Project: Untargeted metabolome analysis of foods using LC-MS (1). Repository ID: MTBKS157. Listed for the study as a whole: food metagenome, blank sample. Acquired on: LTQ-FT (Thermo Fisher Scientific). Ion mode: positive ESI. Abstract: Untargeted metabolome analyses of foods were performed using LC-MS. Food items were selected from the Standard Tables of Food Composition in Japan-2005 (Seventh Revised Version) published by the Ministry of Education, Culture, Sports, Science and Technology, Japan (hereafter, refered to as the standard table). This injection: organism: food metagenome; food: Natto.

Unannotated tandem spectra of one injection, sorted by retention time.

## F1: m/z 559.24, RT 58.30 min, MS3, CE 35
#m/z,Rel. Int.
347.138,8
460.252,100
531.432,7

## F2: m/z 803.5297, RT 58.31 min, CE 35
#m/z,Rel. Int.
347.098,6
460.215,33
559.302,89
644.347,4
671.693,8
672.377,100
785.493,9

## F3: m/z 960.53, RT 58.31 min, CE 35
#m/z,Rel. Int.
425.007,36
580.915,27
595.269,27
600.290,50
635.434,52
640.275,32
641.410,37
676.489,33
680.636,41
681.348,33
685.472,45
689.696,35
715.478,30
716.435,53
724.473,33
790.665,44
794.615,30
795.627,65
798.591,41
805.047,70
813.909,35
822.650,78
828.895,34
830.009,64
838.644,30
843.672,35
858.777,56
861.424,33
862.705,27
890.698,55
894.555,49
903.644,100
916.570,31
922.460,41
938.004,63
942.470,43

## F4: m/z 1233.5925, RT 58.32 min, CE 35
#m/z,Rel. Int.
386.436,21
394.466,21
509.490,40
547.430,17
619.397,46
655.540,23
671.410,17
723.704,33
813.686,21
822.485,52
824.275,60
843.720,23
845.551,52
878.696,38
916.504,21
921.291,99
948.725,18
955.807,32
966.289,18
971.363,32
1007.914,65
1015.347,72
1023.740,21
1041.992,25
1084.755,30
1094.062,46
1095.327,64
1106.794,23
1112.569,100
1137.163,88
1173.166,24
1176.725,32
1203.288,20
1210.794,73
1216.332,32
1217.813,20

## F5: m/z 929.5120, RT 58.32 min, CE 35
#m/z,Rel. Int.
499.561,29
511.365,40
532.159,31
580.447,73
599.510,38
602.835,48
626.379,21
633.463,98
656.359,18
697.252,34
720.727,48
727.512,52
737.797,27
746.625,15
766.568,55
770.585,25
813.608,16
816.358,78
839.815,76
866.707,25
882.133,50
885.890,18
910.748,44
911.611,100
912.574,41

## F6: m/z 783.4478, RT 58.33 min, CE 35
#m/z,Rel. Int.
243.244,7
261.304,12
310.167,3
374.098,7
376.446,6
408.303,18
409.804,9
482.321,10
483.192,4
489.455,15
493.226,23
508.704,3
521.168,100
558.280,4
594.644,5
637.086,6
651.489,4
652.314,16
665.482,5
669.616,5
720.334,4
727.169,4
739.452,6
761.183,6

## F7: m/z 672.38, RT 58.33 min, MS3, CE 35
#m/z,Rel. Int.
460.233,8
559.283,100
644.369,7

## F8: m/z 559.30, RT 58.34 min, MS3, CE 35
#m/z,Rel. Int.
347.115,8
460.285,100
531.240,9

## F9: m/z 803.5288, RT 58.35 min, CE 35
#m/z,Rel. Int.
347.165,5
460.219,25
559.323,84
644.289,3
672.332,100
785.435,9

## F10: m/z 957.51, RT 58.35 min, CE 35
#m/z,Rel. Int.
382.229,17
432.467,17
498.436,17
567.407,20
585.019,25
599.311,20
600.787,34
604.227,55
650.215,25
653.725,68
659.836,30
693.722,19
727.460,17
731.670,36
734.927,28
807.602,19
809.195,24
818.278,43
820.640,25
825.743,34
826.557,34
827.502,28
844.492,41
850.611,27
857.427,17
866.195,26
870.648,31
877.235,80
883.583,36
889.327,38
897.035,38
913.795,16
926.152,77
938.581,30
939.632,100
940.963,68

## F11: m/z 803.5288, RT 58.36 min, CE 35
#m/z,Rel. Int.
347.177,5
460.238,25
461.200,6
559.276,83
560.306,31
644.399,4
672.351,100
673.362,38
785.323,10
786.494,7

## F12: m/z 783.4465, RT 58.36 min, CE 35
#m/z,Rel. Int.
263.195,14
295.152,4
301.236,3
329.256,26
374.172,29
376.265,3
408.187,16
410.235,7
476.250,10
489.594,5
493.345,63
521.230,100
557.214,6
618.402,13
652.377,15
700.613,5
765.469,11

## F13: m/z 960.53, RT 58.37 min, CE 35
#m/z,Rel. Int.
438.300,25
504.286,20
563.452,23
585.057,25
593.235,35
610.322,31
618.235,19
649.673,23
674.238,19
685.330,32
693.559,23
698.520,18
715.816,56
728.769,26
740.563,49
744.316,24
756.556,21
767.543,46
801.136,16
813.589,32
828.350,100
857.713,19
867.081,21
877.638,33
879.812,37
888.893,22
894.452,41
900.552,68
914.679,46
916.753,16
923.754,56
936.952,22
942.372,71
943.036,24
943.901,31
951.039,23

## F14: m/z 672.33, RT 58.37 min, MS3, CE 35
#m/z,Rel. Int.
460.285,9
559.259,100
644.382,6

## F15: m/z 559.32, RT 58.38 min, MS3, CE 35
#m/z,Rel. Int.
347.180,8
460.235,100
531.461,12

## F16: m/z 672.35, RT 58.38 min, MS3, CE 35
#m/z,Rel. Int.
460.363,9
559.282,100
644.418,6

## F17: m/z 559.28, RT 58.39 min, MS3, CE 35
#m/z,Rel. Int.
347.092,9
460.186,100
531.302,9

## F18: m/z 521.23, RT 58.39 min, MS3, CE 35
#m/z,Rel. Int.
363.388,3
374.134,23
402.187,4
408.265,45
476.192,7
493.361,100

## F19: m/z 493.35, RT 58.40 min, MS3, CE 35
#m/z,Rel. Int.
301.287,19
329.158,100
362.737,3
363.386,9
374.206,34
380.185,4
408.111,3
475.894,15
476.528,35

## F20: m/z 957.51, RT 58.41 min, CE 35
#m/z,Rel. Int.
389.289,30
447.083,16
536.317,9
559.454,20
579.839,32
602.090,43
608.320,19
624.075,41
640.464,18
645.737,17
652.998,7
656.087,24
679.698,21
698.830,19
712.296,20
721.412,15
724.060,28
731.461,41
739.299,8
784.694,23
789.899,16
825.550,6
826.622,28
844.589,71
845.689,13
850.103,50
857.133,9
872.387,4
894.775,100
896.975,35
898.973,6
923.023,26
938.804,23
939.883,76
941.092,18
943.647,56

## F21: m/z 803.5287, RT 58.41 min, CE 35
#m/z,Rel. Int.
347.095,4
460.274,22
461.366,5
559.280,76
560.419,19
644.352,4
672.352,100
673.350,25
785.416,11

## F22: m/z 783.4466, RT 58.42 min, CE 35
#m/z,Rel. Int.
263.146,12
329.104,13
374.141,25
408.060,24
410.182,11
476.168,5
489.412,4
493.318,58
521.263,100
557.176,5
590.169,4
618.536,15
652.449,11
765.016,5
765.642,9

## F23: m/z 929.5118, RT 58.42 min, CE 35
#m/z,Rel. Int.
499.549,17
518.121,31
535.581,24
557.438,69
570.424,19
606.168,38
615.291,33
623.248,22
645.616,18
661.907,23
666.835,41
685.341,16
690.565,17
720.595,27
727.595,16
739.834,23
744.502,19
748.182,30
764.262,79
766.443,80
778.661,68
780.403,41
782.623,40
785.954,50
816.263,40
830.536,49
831.703,31
858.386,23
865.563,20
867.977,91
878.578,27
893.649,16
895.672,31
905.300,100
911.501,56
912.544,60

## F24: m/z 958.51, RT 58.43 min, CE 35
#m/z,Rel. Int.
324.223,32
532.115,50
548.959,48
575.554,14
582.035,37
601.671,31
609.354,52
635.430,12
653.582,58
678.995,33
687.474,23
696.722,39
699.606,23
704.409,19
719.669,18
721.940,18
722.784,15
727.387,89
730.520,100
731.594,21
758.476,28
764.577,70
765.735,23
766.467,39
799.008,76
811.449,32
812.774,48
815.865,15
826.752,56
827.980,21
830.454,25
836.466,41
844.354,20
869.650,37
884.779,36
940.766,59

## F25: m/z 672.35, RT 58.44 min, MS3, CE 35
#m/z,Rel. Int.
460.330,12
559.360,100
644.542,12

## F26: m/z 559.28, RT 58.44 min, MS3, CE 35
#m/z,Rel. Int.
347.137,8
460.278,100
531.297,9

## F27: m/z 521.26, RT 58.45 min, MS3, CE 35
#m/z,Rel. Int.
294.958,13
328.981,3
374.176,37
408.273,59
476.169,9
493.240,100

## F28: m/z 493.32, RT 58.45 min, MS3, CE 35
#m/z,Rel. Int.
329.310,39
476.318,100

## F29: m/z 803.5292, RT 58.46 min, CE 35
#m/z,Rel. Int.
347.078,6
460.204,22
461.268,6
559.285,72
560.311,33
644.429,3
672.363,100
673.343,49
785.385,12
786.488,7

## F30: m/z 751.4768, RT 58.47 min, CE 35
#m/z,Rel. Int.
374.222,3
473.253,6
493.247,6
507.144,11
521.110,13
575.402,6
592.412,18
620.420,100
733.544,9
